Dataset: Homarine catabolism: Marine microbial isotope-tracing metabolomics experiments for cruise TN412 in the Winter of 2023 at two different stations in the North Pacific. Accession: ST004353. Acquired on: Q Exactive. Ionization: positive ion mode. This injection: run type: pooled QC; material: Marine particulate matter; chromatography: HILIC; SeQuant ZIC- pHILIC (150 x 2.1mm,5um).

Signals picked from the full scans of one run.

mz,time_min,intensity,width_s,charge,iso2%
329.280,8.67,5.5e4,20,-,-
188.038,8.67,4.5e4,12,-,-
225.079,8.67,4.3e4,8,-,-
358.880,8.67,4.3e4,12,-,-
274.910,8.67,3.9e4,23,-,-
137.984,8.67,3.9e4,49,-,-
268.894,8.67,3.6e4,18,-,-
130.050,8.69,3.6e5,6,-,-
112.051,8.69,3.1e5,4,-,-
96.089,8.69,2.9e5,190,-,-
113.110,8.69,2.0e5,20,-,-
312.041,8.69,2.0e5,75,-,-
105.074,8.69,1.7e5,91,-,-
114.119,8.69,1.2e5,138,-,-
176.128,8.69,1.2e5,13,-,-
186.113,8.69,1.0e5,14,-,-
234.918,8.69,1.0e5,23,-,-
95.050,8.69,8.9e4,23,-,-
347.145,8.69,7.5e4,14,-,-
209.084,8.69,7.4e4,13,-,-
188.942,8.69,7.1e4,5,-,-
123.007,8.69,5.7e4,8,-,-
192.123,8.69,5.4e4,16,-,-
217.089,8.69,4.8e4,40,-,-
222.113,8.69,4.4e4,14,-,-
256.059,8.69,4.3e4,14,-,-
91.051,8.69,4.2e4,14,-,-
98.985,8.69,4.1e4,39,-,-
122.097,8.69,3.9e4,17,-,-
187.144,8.69,3.8e4,70,-,-
118.123,8.69,3.7e4,10,-,-
222.097,8.69,3.5e4,12,-,-
233.112,8.69,3.4e4,25,-,-
90.092,8.70,1.2e5,81,-,-
223.097,8.70,4.6e4,38,-,-
141.066,8.72,1.5e5,13,-,-
159.077,8.73,1.5e5,13,-,-
111.040,8.73,3.5e4,27,-,-
73.066,8.77,3.9e4,27,-,-
199.170,8.77,3.3e4,40,-,-
112.175,8.78,3.9e4,6,-,-
220.920,8.78,3.8e4,21,-,-
182.067,8.80,1.7e5,13,-,-
112.062,8.80,5.1e4,18,-,-
187.945,8.80,4.5e4,49,-,-
166.975,8.80,4.4e4,41,-,-
119.084,8.80,3.6e4,12,-,-
113.054,8.80,3.4e4,14,-,-
164.093,8.80,3.2e4,24,-,-
75.100,8.81,4.5e4,135,-,-
213.094,8.83,6.9e4,7,-,-
244.093,8.84,3.0e5,13,1,-
178.118,8.84,1.6e5,17,-,-
266.075,8.84,1.5e5,12,-,-
162.095,8.84,1.3e5,14,-,-
160.088,8.84,6.4e4,13,-,-
115.095,8.84,5.0e4,45,-,-
122.970,8.84,3.5e4,50,-,-
185.092,8.86,3.2e5,12,1,-
166.065,8.86,1.8e5,32,-,-
180.118,8.86,1.5e5,13,-,-
161.092,8.86,1.2e5,17,-,-
179.115,8.86,1.0e5,11,-,-
228.196,8.86,1.0e5,11,-,-
137.082,8.86,9.1e4,7,-,-
274.057,8.86,8.9e4,44,-,-
274.274,8.86,8.1e4,6,-,-
220.118,8.86,6.5e4,9,-,-
165.071,8.86,5.8e4,21,-,-
340.029,8.86,5.4e4,23,-,-
290.269,8.86,5.1e4,53,-,-
356.192,8.86,5.1e4,9,-,-
383.400,8.86,5.1e4,42,-,-
313.144,8.86,4.4e4,26,-,-
204.087,8.86,4.4e4,35,-,-
201.196,8.86,4.3e4,29,-,-
392.287,8.86,4.1e4,6,-,-
113.048,8.86,3.8e4,11,-,-
99.067,8.86,3.5e4,8,-,-
198.124,8.86,3.5e4,13,-,-
176.105,8.88,3.5e5,17,1,13
178.108,8.88,1.3e5,17,-,-
202.922,8.88,5.2e4,45,-,-
230.248,8.88,4.1e4,4,-,-
153.139,8.88,3.2e4,15,-,-
94.547,8.89,5.2e4,26,-,-
60.058,8.89,3.9e4,15,-,-
174.113,8.91,1.4e5,22,-,-
221.084,8.91,8.5e4,12,-,-
206.139,8.91,6.8e4,21,-,-
341.104,8.91,4.6e4,75,-,-
179.121,8.92,1.6e5,18,-,-
176.092,8.94,8.6e4,14,-,-
112.175,8.94,3.6e4,9,-,-
198.113,8.94,3.5e4,14,-,-
186.944,8.95,2.8e5,47,-,-
170.118,8.95,1.7e5,14,-,-
159.085,8.95,1.3e5,15,-,-
286.148,8.95,4.3e4,17,-,-
91.042,8.95,3.9e4,104,-,-
